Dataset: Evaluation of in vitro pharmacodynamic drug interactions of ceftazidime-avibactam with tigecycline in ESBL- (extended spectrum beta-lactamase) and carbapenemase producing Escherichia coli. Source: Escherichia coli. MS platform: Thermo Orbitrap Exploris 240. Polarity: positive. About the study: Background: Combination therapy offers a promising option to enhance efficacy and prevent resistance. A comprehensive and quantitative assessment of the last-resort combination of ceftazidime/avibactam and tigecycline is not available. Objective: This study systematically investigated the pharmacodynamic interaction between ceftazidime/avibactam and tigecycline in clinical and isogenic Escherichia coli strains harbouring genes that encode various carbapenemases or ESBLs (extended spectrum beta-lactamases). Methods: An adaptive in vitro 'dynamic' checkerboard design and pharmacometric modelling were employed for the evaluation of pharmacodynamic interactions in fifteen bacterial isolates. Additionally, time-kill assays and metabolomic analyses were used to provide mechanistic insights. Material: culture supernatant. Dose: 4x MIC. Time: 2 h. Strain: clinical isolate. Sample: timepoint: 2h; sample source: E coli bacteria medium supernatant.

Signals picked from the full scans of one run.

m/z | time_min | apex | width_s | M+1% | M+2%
124.079 | 9.13 | 1.1e6 | 7 | - | -
556.272 | 9.13 | 7.2e5 | 6 | - | -
495.217 | 9.13 | 5.5e5 | 7 | - | -
184.071 | 9.13 | 5.3e5 | 9 | - | -
301.150 | 9.15 | 2.3e6 | 11 | - | -
473.235 | 9.15 | 1.3e6 | 7 | - | -
596.303 | 9.15 | 7.6e5 | 16 | - | -
148.077 | 9.15 | 7.5e5 | 23 | - | -
364.153 | 9.15 | 6.5e5 | 7 | - | -
189.087 | 9.15 | 6.0e5 | 16 | - | -
424.207 | 9.16 | 2.5e6 | 7 | 27 | -
283.140 | 9.16 | 1.3e6 | 9 | - | -
261.134 | 9.16 | 5.3e5 | 4 | - | -
217.129 | 9.18 | 2.0e6 | 9 | - | -
359.192 | 9.18 | 1.3e6 | 13 | - | -
86.060 | 9.18 | 1.0e6 | 19 | - | -
521.281 | 9.19 | 4.2e6 | 5 | 31 | 5
368.229 | 9.19 | 2.1e6 | 13 | 18 | -
134.081 | 9.19 | 1.9e6 | 9 | - | -
148.060 | 9.19 | 1.2e6 | 7 | 9 | -
622.328 | 9.19 | 1.1e6 | 6 | 31 | -
543.263 | 9.19 | 1.1e6 | 4 | - | -
306.165 | 9.19 | 1.1e6 | 7 | 13 | -
262.141 | 9.19 | 8.7e5 | 6 | - | -
414.198 | 9.19 | 7.3e5 | 13 | - | -
605.313 | 9.19 | 6.0e5 | 6 | 30 | -
363.195 | 9.21 | 1.4e6 | 16 | - | -
176.103 | 9.21 | 1.0e6 | 13 | - | -
243.134 | 9.21 | 8.0e5 | 14 | - | -
367.158 | 9.21 | 7.9e5 | 12 | - | -
428.213 | 9.21 | 6.9e5 | 8 | - | -
626.305 | 9.21 | 5.4e5 | 5 | - | -
72.081 | 9.22 | 4.4e6 | 9 | - | -
345.176 | 9.22 | 2.1e6 | 12 | 17 | -
166.086 | 9.24 | 6.1e6 | 8 | - | -
475.239 | 9.24 | 3.6e6 | 10 | 19 | 4
159.076 | 9.24 | 5.1e5 | 9 | - | -
357.176 | 9.26 | 4.9e6 | 9 | 18 | -
283.129 | 9.26 | 4.8e6 | 5 | 17 | -
589.366 | 9.26 | 2.8e6 | 9 | 28 | 7
74.060 | 9.26 | 2.5e6 | 7 | - | -
322.143 | 9.26 | 2.5e6 | 7 | 13 | -
334.139 | 9.26 | 2.0e6 | 6 | 17 | -
474.255 | 9.26 | 8.1e5 | 6 | 22 | -
271.151 | 9.27 | 7.0e5 | 6 | - | -
502.334 | 9.29 | 4.8e6 | 10 | 27 | 3
239.102 | 9.29 | 1.8e6 | 6 | 14 | -
345.188 | 9.29 | 1.0e6 | 6 | 16 | -
403.175 | 9.30 | 3.1e6 | 6 | 15 | -
219.134 | 9.30 | 1.2e6 | 72 | 13 | -
146.081 | 9.30 | 7.7e5 | 10 | - | -
398.239 | 9.30 | 7.4e5 | 16 | 17 | -
455.224 | 9.30 | 7.2e5 | 8 | 28 | -
287.117 | 9.30 | 6.2e5 | 11 | - | -
233.149 | 9.30 | 5.5e5 | 77 | - | -
86.096 | 9.32 | 6.5e6 | 14 | - | -
150.058 | 9.32 | 4.0e6 | 18 | - | -
133.032 | 9.32 | 1.1e6 | 112 | - | -
72.081 | 9.33 | 4.7e6 | 12 | 6 | -
460.312 | 9.33 | 1.4e6 | 17 | 23 | -
383.203 | 9.33 | 1.0e6 | 12 | - | -
332.181 | 9.35 | 1.9e6 | 6 | 23 | -
74.060 | 9.35 | 1.7e6 | 4 | - | -
388.195 | 9.35 | 5.3e5 | 8 | - | -
388.151 | 9.36 | 2.4e6 | 9 | 17 | -
581.295 | 9.36 | 7.7e5 | 6 | 41 | -
166.086 | 9.38 | 6.3e6 | 5 | - | -
182.092 | 9.38 | 4.9e6 | 11 | 7 | -
388.275 | 9.38 | 2.5e6 | 11 | - | -
199.108 | 9.38 | 2.0e6 | 9 | 15 | -
444.318 | 9.38 | 1.6e6 | 11 | 23 | -
487.250 | 9.38 | 1.2e6 | 9 | 19 | -
724.372 | 9.38 | 9.4e5 | 7 | 37 | -
685.350 | 9.38 | 6.5e5 | 9 | 37 | -
318.166 | 9.39 | 1.8e6 | 14 | 13 | -
482.235 | 9.39 | 6.7e5 | 6 | - | -
421.175 | 9.39 | 5.2e5 | 14 | 16 | -
249.098 | 9.41 | 1.5e6 | 8 | 12 | -
474.187 | 9.41 | 5.4e5 | 6 | - | -
74.060 | 9.42 | 1.7e6 | 15 | 6 | -
289.090 | 9.42 | 8.6e5 | 9 | - | -
408.185 | 9.42 | 6.4e5 | 7 | - | -
386.203 | 9.44 | 1.6e6 | 8 | 16 | -
287.148 | 9.44 | 9.7e5 | 7 | - | -
303.145 | 9.44 | 9.4e5 | 14 | - | -
149.026 | 9.44 | 8.2e5 | 7 | - | -
198.123 | 9.44 | 6.9e5 | 14 | - | -
74.023 | 9.44 | 5.6e5 | 9 | - | -
75.026 | 9.44 | 5.4e5 | 9 | - | -
265.129 | 9.45 | 2.2e6 | 11 | 16 | -
456.318 | 9.45 | 9.8e5 | 13 | 22 | -
811.393 | 9.45 | 5.8e5 | 9 | 42 | -
173.096 | 9.45 | 5.1e5 | 6 | - | -
393.249 | 9.47 | 3.4e6 | 11 | 23 | -
467.261 | 9.47 | 1.3e6 | 8 | - | -
166.086 | 9.48 | 6.6e6 | 7 | - | -
120.065 | 9.48 | 4.6e6 | 11 | - | -
304.150 | 9.48 | 1.4e6 | 9 | 16 | -
325.150 | 9.48 | 7.2e5 | 16 | - | -
476.282 | 9.48 | 6.1e5 | 11 | 29 | -
279.145 | 9.50 | 4.5e6 | 9 | 14 | -
345.176 | 9.50 | 2.8e6 | 7 | 15 | -
487.239 | 9.50 | 8.2e5 | 10 | 21 | -
440.225 | 9.53 | 2.0e6 | 7 | 21 | 23
431.213 | 9.53 | 1.9e6 | 14 | 17 | -
183.113 | 9.53 | 1.8e6 | 6 | 10 | -
222.076 | 9.53 | 1.2e6 | 7 | 10 | -
269.110 | 9.53 | 8.7e5 | 5 | - | -
261.090 | 9.55 | 6.2e6 | 6 | 12 | 4
554.302 | 9.55 | 1.2e6 | 10 | - | -
495.256 | 9.55 | 9.5e5 | 11 | 30 | -
315.177 | 9.55 | 6.3e5 | 9 | - | -
375.169 | 9.55 | 6.3e5 | 9 | 26 | -
475.239 | 9.56 | 1.8e6 | 13 | 24 | -
506.297 | 9.56 | 1.1e6 | 20 | 25 | -
642.308 | 9.56 | 8.6e5 | 8 | 28 | -
315.068 | 9.56 | 6.6e5 | 7 | - | -
465.201 | 9.58 | 3.8e6 | 8 | 22 | 7
449.214 | 9.58 | 3.3e6 | 6 | 22 | -
558.287 | 9.58 | 2.6e6 | 9 | 22 | -
487.203 | 9.58 | 1.0e6 | 6 | - | -
86.096 | 9.59 | 6.2e6 | 11 | - | -
244.129 | 9.59 | 4.9e6 | 8 | 11 | -
189.123 | 9.59 | 1.9e6 | 35 | 10 | -
180.086 | 9.59 | 1.7e6 | 7 | - | -
302.182 | 9.59 | 1.6e6 | 9 | 14 | -
459.245 | 9.59 | 9.0e5 | 8 | 23 | -
276.155 | 9.59 | 5.3e5 | 11 | - | -
104.053 | 9.59 | 5.2e5 | 31 | - | -
373.255 | 9.61 | 2.2e6 | 14 | - | -
362.192 | 9.61 | 1.6e6 | 8 | 12 | -
303.130 | 9.61 | 8.5e5 | 9 | 15 | -
652.293 | 9.61 | 6.9e5 | 6 | 21 | -
736.361 | 9.64 | 2.8e6 | 15 | 37 | 9
543.277 | 9.64 | 8.4e5 | 10 | - | -
104.053 | 9.64 | 6.7e5 | 6 | - | -
721.314 | 9.64 | 6.6e5 | 11 | 36 | -
253.093 | 9.64 | 5.8e5 | 9 | - | -
354.078 | 9.64 | 5.7e5 | 6 | - | -
387.187 | 9.64 | 5.2e5 | 9 | - | -
150.058 | 9.66 | 4.0e6 | 20 | - | -
301.083 | 9.66 | 1.3e6 | 10 | - | -
265.085 | 9.66 | 1.1e6 | 8 | - | -
350.138 | 9.66 | 7.5e5 | 9 | - | -
166.086 | 9.67 | 6.5e6 | 14 | - | -
355.197 | 9.67 | 2.3e6 | 11 | 18 | -
239.102 | 9.67 | 2.3e6 | 6 | 17 | -
488.235 | 9.67 | 1.2e6 | 7 | 24 | -
380.148 | 9.67 | 6.3e5 | 9 | 24 | -
148.060 | 9.67 | 6.3e5 | 7 | - | -
193.131 | 9.69 | 3.8e6 | 6 | - | -
416.214 | 9.69 | 1.1e6 | 9 | 19 | -
656.324 | 9.69 | 8.8e5 | 9 | 40 | -
536.238 | 9.69 | 7.0e5 | 5 | - | -
232.173 | 9.69 | 6.9e5 | 106 | - | -
390.187 | 9.70 | 7.7e5 | 9 | - | -
318.166 | 9.72 | 3.4e6 | 15 | 12 | -
244.165 | 9.72 | 2.1e6 | 15 | 12 | -
76.039 | 9.73 | 3.6e6 | 4 | - | -
332.331 | 9.73 | 1.3e6 | 147 | - | -
501.314 | 9.73 | 1.2e6 | 8 | - | -
241.118 | 9.73 | 1.2e6 | 6 | - | -
575.303 | 9.73 | 1.1e6 | 5 | 23 | -
289.150 | 9.73 | 7.8e5 | 9 | - | -
227.139 | 9.73 | 6.7e5 | 14 | - | -
267.108 | 9.75 | 1.3e6 | 7 | 17 | 38
259.142 | 9.75 | 1.1e6 | 6 | - | -
155.093 | 9.75 | 5.7e5 | 7 | - | -
272.171 | 9.75 | 5.3e5 | 6 | - | -
173.092 | 9.76 | 4.0e6 | 18 | - | -
203.114 | 9.76 | 2.0e6 | 7 | - | -
206.102 | 9.76 | 1.3e6 | 7 | - | -
560.303 | 9.76 | 7.0e5 | 5 | - | -
342.166 | 9.76 | 6.6e5 | 23 | - | -
287.171 | 9.78 | 4.7e6 | 10 | 13 | -
357.188 | 9.78 | 2.5e6 | 6 | 16 | -
553.800 | 9.78 | 2.3e6 | 10 | 21 | -
328.198 | 9.78 | 2.1e6 | 7 | 16 | -
331.172 | 9.78 | 1.9e6 | 7 | 13 | -
430.193 | 9.78 | 9.6e5 | 7 | 19 | -
457.240 | 9.78 | 5.4e5 | 7 | - | -
331.234 | 9.78 | 5.3e5 | 9 | - | -
683.334 | 9.78 | 5.2e5 | 10 | 52 | -
511.250 | 9.79 | 3.7e6 | 33 | 25 | 6
427.182 | 9.79 | 1.0e6 | 6 | 14 | -
311.135 | 9.79 | 1.0e6 | 6 | - | -
193.630 | 9.79 | 5.2e5 | 7 | - | -
288.203 | 9.81 | 4.0e6 | 8 | 14 | -
246.145 | 9.81 | 2.4e6 | 9 | 11 | -
203.102 | 9.81 | 2.2e6 | 7 | 17 | -
303.166 | 9.81 | 1.7e6 | 8 | 15 | -
243.145 | 9.81 | 1.0e6 | 7 | - | -
274.139 | 9.81 | 9.1e5 | 10 | - | -
617.361 | 9.81 | 8.7e5 | 9 | - | -
301.150 | 9.81 | 7.2e5 | 9 | - | -
853.410 | 9.81 | 5.2e5 | 8 | 86 | -
186.124 | 9.83 | 1.8e6 | 7 | - | -
536.318 | 9.83 | 1.6e6 | 9 | 24 | -
626.313 | 9.83 | 1.4e6 | 14 | - | -
598.318 | 9.83 | 9.9e5 | 10 | 39 | -
129.066 | 9.83 | 6.0e5 | 8 | - | -
404.193 | 9.83 | 5.7e5 | 10 | - | -
298.187 | 9.84 | 1.7e6 | 12 | 16 | -
304.150 | 9.84 | 1.2e6 | 8 | 21 | -
604.281 | 9.86 | 5.1e5 | 7 | - | -
465.201 | 9.87 | 2.8e6 | 8 | 20 | -
269.164 | 9.87 | 2.0e6 | 7 | - | -
616.293 | 9.87 | 1.6e6 | 8 | 27 | -
486.255 | 9.87 | 5.7e5 | 6 | 31 | -
265.085 | 9.89 | 3.2e6 | 7 | 14 | 5
473.187 | 9.89 | 9.3e5 | 10 | 26 | -
133.105 | 9.89 | 9.2e5 | 245 | - | -
275.123 | 9.89 | 7.3e5 | 12 | - | -
410.192 | 9.89 | 7.1e5 | 7 | 30 | -
370.158 | 9.90 | 1.2e6 | 8 | 15 | -
274.176 | 9.90 | 1.2e6 | 18 | - | -
459.245 | 9.90 | 6.3e5 | 8 | - | -
286.159 | 9.90 | 5.2e5 | 5 | - | -
376.171 | 9.92 | 3.1e6 | 7 | 18 | -
269.148 | 9.92 | 5.2e5 | 14 | - | -
186.123 | 9.93 | 3.0e6 | 5 | - | -
437.250 | 9.93 | 1.0e6 | 8 | 25 | -
287.135 | 9.93 | 5.4e5 | 10 | - | -
233.113 | 9.95 | 3.3e6 | 8 | 9 | -
390.187 | 9.95 | 3.1e6 | 8 | 17 | -
287.148 | 9.95 | 1.2e6 | 9 | - | -
161.092 | 9.96 | 2.5e6 | 9 | 8 | -
483.255 | 9.96 | 2.0e6 | 9 | 19 | -
468.208 | 9.96 | 1.6e6 | 8 | 26 | -
488.307 | 9.96 | 8.6e5 | 10 | 23 | -
274.187 | 9.96 | 6.9e5 | 11 | - | -
271.165 | 9.96 | 6.3e5 | 8 | - | -
423.260 | 9.98 | 5.2e6 | 15 | 23 | -
408.176 | 9.98 | 2.3e6 | 6 | 21 | -
269.151 | 9.98 | 1.2e6 | 18 | 9 | -
186.625 | 9.98 | 6.0e5 | 7 | - | -
217.154 | 9.99 | 6.3e5 | 101 | - | -
86.096 | 10.01 | 6.5e6 | 46 | - | -
150.058 | 10.01 | 3.9e6 | 14 | - | -
120.081 | 10.01 | 2.0e6 | 74 | - | -
148.060 | 10.01 | 1.8e6 | 6 | - | -
170.092 | 10.01 | 1.3e6 | 20 | - | -
533.232 | 10.01 | 6.2e5 | 25 | 29 | -
594.297 | 10.03 | 6.5e5 | 7 | 26 | -
130.086 | 10.03 | 5.6e5 | 73 | - | -
269.110 | 10.04 | 3.6e6 | 8 | - | -
284.171 | 10.04 | 1.7e6 | 9 | 13 | -
248.126 | 10.04 | 1.3e6 | 7 | - | -
258.156 | 10.04 | 7.9e5 | 8 | - | -
72.081 | 10.06 | 5.4e6 | 34 | - | -
493.250 | 10.06 | 4.8e6 | 6 | 21 | 7
148.060 | 10.06 | 3.4e6 | 4 | 5 | -
446.297 | 10.06 | 3.0e6 | 10 | 22 | -
72.079 | 10.06 | 1.2e6 | 8 | - | -
229.118 | 10.06 | 9.6e5 | 8 | - | -
515.232 | 10.06 | 6.8e5 | 6 | 19 | -
285.084 | 10.06 | 6.4e5 | 8 | - | -
130.050 | 10.06 | 6.0e5 | 15 | - | -
580.281 | 10.07 | 1.2e6 | 6 | 20 | 77
356.142 | 10.07 | 5.8e5 | 6 | - | -
308.124 | 10.07 | 5.3e5 | 6 | - | -
537.218 | 10.07 | 5.3e5 | 5 | - | -
334.160 | 10.09 | 3.7e6 | 7 | 12 | -
475.239 | 10.09 | 2.6e6 | 16 | 22 | 5
269.113 | 10.10 | 2.4e6 | 5 | 15 | -
74.060 | 10.10 | 9.8e5 | 74 | - | -
624.297 | 10.10 | 6.4e5 | 13 | 26 | -
244.165 | 10.10 | 6.1e5 | 10 | - | -
256.142 | 10.10 | 5.3e5 | 13 | - | -
150.058 | 10.12 | 3.8e6 | 4 | - | -
291.097 | 10.12 | 2.7e6 | 8 | 16 | -
190.118 | 10.12 | 1.9e6 | 7 | - | -
414.209 | 10.12 | 9.8e5 | 7 | 17 | -
175.107 | 10.13 | 9.3e5 | 12 | - | -
458.297 | 10.13 | 6.4e5 | 11 | 35 | -
304.150 | 10.13 | 6.3e5 | 9 | - | -
403.218 | 10.13 | 6.3e5 | 6 | - | -
751.372 | 10.15 | 1.3e6 | 7 | 34 | -
398.169 | 10.15 | 5.8e5 | 8 | 26 | -
179.128 | 10.16 | 1.9e6 | 8 | 21 | -
388.135 | 10.16 | 8.5e5 | 6 | - | -
358.246 | 10.16 | 6.9e5 | 10 | - | -
166.086 | 10.18 | 6.9e6 | 28 | 12 | -
191.102 | 10.19 | 2.4e6 | 9 | 11 | -
345.249 | 10.19 | 2.1e6 | 11 | - | -
587.260 | 10.19 | 1.8e6 | 8 | 25 | -
106.050 | 10.19 | 1.7e6 | 8 | - | -
457.240 | 10.19 | 1.6e6 | 11 | 19 | -
410.155 | 10.19 | 7.7e5 | 6 | - | -
110.057 | 10.19 | 6.1e5 | 7 | - | -
110.071 | 10.19 | 5.9e5 | 6 | - | -
60.044 | 10.19 | 5.2e5 | 10 | - | -
568.272 | 10.21 | 3.7e6 | 16 | 33 | -
681.319 | 10.21 | 6.2e5 | 9 | - | -
270.181 | 10.22 | 2.9e6 | 12 | 16 | -
291.142 | 10.24 | 2.0e6 | 15 | 15 | -
269.170 | 10.24 | 1.8e6 | 16 | - | -
346.054 | 10.24 | 1.2e6 | 6 | - | -
561.798 | 10.24 | 1.1e6 | 12 | 60 | -
271.165 | 10.24 | 1.1e6 | 13 | - | -
608.266 | 10.24 | 6.4e5 | 8 | - | -
354.213 | 10.24 | 5.9e5 | 12 | - | -
112.087 | 10.24 | 5.2e5 | 24 | - | -
269.153 | 10.26 | 1.4e6 | 7 | 9 | 19
390.187 | 10.27 | 2.7e6 | 6 | 14 | -
251.150 | 10.29 | 3.7e6 | 17 | 12 | -
272.135 | 10.29 | 3.7e6 | 6 | 12 | -
270.158 | 10.29 | 3.3e6 | 13 | 8 | -
156.077 | 10.29 | 2.9e6 | 15 | - | -
245.103 | 10.29 | 1.0e6 | 7 | - | -
412.184 | 10.29 | 8.7e5 | 11 | 26 | -
484.203 | 10.29 | 7.9e5 | 7 | - | -
331.161 | 10.29 | 7.6e5 | 9 | - | -
110.071 | 10.29 | 7.3e5 | 8 | - | -
669.319 | 10.29 | 6.5e5 | 7 | - | -
67.291 | 10.29 | 5.9e5 | 15 | - | -
150.058 | 10.30 | 3.8e6 | 7 | - | -
245.119 | 10.32 | 1.7e6 | 8 | - | -
516.313 | 10.32 | 1.6e6 | 9 | 30 | -
555.229 | 10.32 | 8.7e5 | 6 | 30 | -
568.260 | 10.32 | 6.9e5 | 7 | - | -
329.182 | 10.32 | 6.5e5 | 8 | - | -
228.418 | 10.32 | 5.4e5 | 12 | - | -
515.281 | 10.33 | 1.2e6 | 7 | 35 | -
259.142 | 10.33 | 5.8e5 | 9 | - | -
502.250 | 10.35 | 3.4e6 | 6 | 22 | -
578.266 | 10.35 | 2.5e6 | 6 | 25 | -
489.218 | 10.35 | 1.9e6 | 6 | 28 | -
246.110 | 10.35 | 1.9e6 | 7 | - | -
70.064 | 10.35 | 1.6e6 | 7 | - | -
591.297 | 10.35 | 1.1e6 | 6 | 23 | -
61.279 | 10.35 | 6.3e5 | 7 | - | -
403.218 | 10.35 | 6.1e5 | 12 | 19 | -
267.095 | 10.36 | 1.4e6 | 9 | 11 | -
755.355 | 10.36 | 1.3e6 | 9 | 37 | -
536.307 | 10.36 | 1.1e6 | 8 | 38 | -
356.142 | 10.36 | 7.7e5 | 8 | - | -
148.060 | 10.36 | 7.4e5 | 7 | - | -
420.185 | 10.38 | 5.2e5 | 14 | - | -
256.165 | 10.41 | 2.6e6 | 7 | 11 | -
168.076 | 10.41 | 2.5e6 | 4 | - | -
525.339 | 10.41 | 2.4e6 | 28 | 30 | -
120.081 | 10.41 | 1.9e6 | 13 | - | -
227.655 | 10.41 | 1.5e6 | 17 | - | -
475.239 | 10.41 | 1.3e6 | 7 | 22 | -
318.165 | 10.41 | 9.9e5 | 6 | 17 | -
604.281 | 10.41 | 9.0e5 | 13 | - | -
428.210 | 10.41 | 6.9e5 | 7 | 38 | -
365.218 | 10.41 | 5.5e5 | 8 | - | -
323.184 | 10.42 | 1.6e6 | 7 | 10 | -
361.171 | 10.42 | 7.3e5 | 6 | - | -
409.255 | 10.42 | 6.1e5 | 7 | 25 | -
561.798 | 10.44 | 9.0e5 | 11 | 17 | -
411.234 | 10.44 | 7.8e5 | 8 | 37 | -
474.218 | 10.44 | 5.6e5 | 10 | - | -
244.129 | 10.45 | 4.1e6 | 6 | 10 | -
258.156 | 10.45 | 1.0e6 | 7 | - | -
430.193 | 10.45 | 6.4e5 | 10 | - | -
821.461 | 10.45 | 5.3e5 | 8 | 47 | -
168.076 | 10.47 | 4.0e6 | 6 | 7 | -
586.282 | 10.47 | 3.2e6 | 10 | 26 | 5
120.065 | 10.47 | 2.0e6 | 168 | - | -
372.187 | 10.47 | 1.2e6 | 8 | 24 | -
428.286 | 10.47 | 1.0e6 | 17 | - | -
460.233 | 10.47 | 9.3e5 | 7 | 27 | -
485.235 | 10.47 | 7.3e5 | 15 | 24 | -
608.264 | 10.47 | 6.7e5 | 9 | 24 | -
359.240 | 10.47 | 5.2e5 | 8 | - | -
384.187 | 10.49 | 2.8e6 | 7 | 20 | -
229.129 | 10.49 | 1.7e6 | 8 | 9 | -
506.224 | 10.49 | 6.1e5 | 7 | 35 | -
244.165 | 10.50 | 8.3e5 | 7 | 11 | -
72.081 | 10.52 | 4.1e6 | 12 | - | -
467.261 | 10.52 | 1.4e6 | 8 | 24 | -
230.150 | 10.52 | 8.6e5 | 8 | 13 | -
600.313 | 10.52 | 5.5e5 | 8 | 28 | -
150.058 | 10.53 | 3.7e6 | 12 | - | -
227.102 | 10.53 | 2.5e6 | 17 | 12 | -
147.076 | 10.55 | 3.2e6 | 9 | 6 | -
120.081 | 10.55 | 1.8e6 | 9 | - | -
293.113 | 10.55 | 1.5e6 | 7 | - | -
230.113 | 10.55 | 8.1e5 | 6 | - | -
275.135 | 10.55 | 6.5e5 | 7 | - | -
346.160 | 10.55 | 6.3e5 | 6 | - | -
237.090 | 10.56 | 1.4e6 | 19 | 10 | -
581.813 | 10.56 | 1.1e6 | 13 | 64 | -
359.265 | 10.56 | 9.7e5 | 11 | - | -
458.297 | 10.56 | 8.6e5 | 7 | 25 | -
520.276 | 10.58 | 1.1e6 | 13 | - | -
511.323 | 10.58 | 9.7e5 | 9 | 19 | -
562.271 | 10.58 | 8.8e5 | 8 | 26 | -
221.113 | 10.58 | 8.7e5 | 9 | - | -
556.272 | 10.58 | 8.5e5 | 13 | 25 | -
166.086 | 10.59 | 6.0e6 | 6 | - | -
288.191 | 10.59 | 1.2e6 | 6 | - | -
414.198 | 10.59 | 9.3e5 | 10 | 19 | -
515.245 | 10.59 | 5.6e5 | 16 | 22 | -
358.172 | 10.62 | 5.3e5 | 9 | - | -
345.224 | 10.65 | 1.8e6 | 9 | 15 | -
322.197 | 10.65 | 5.3e5 | 6 | - | -
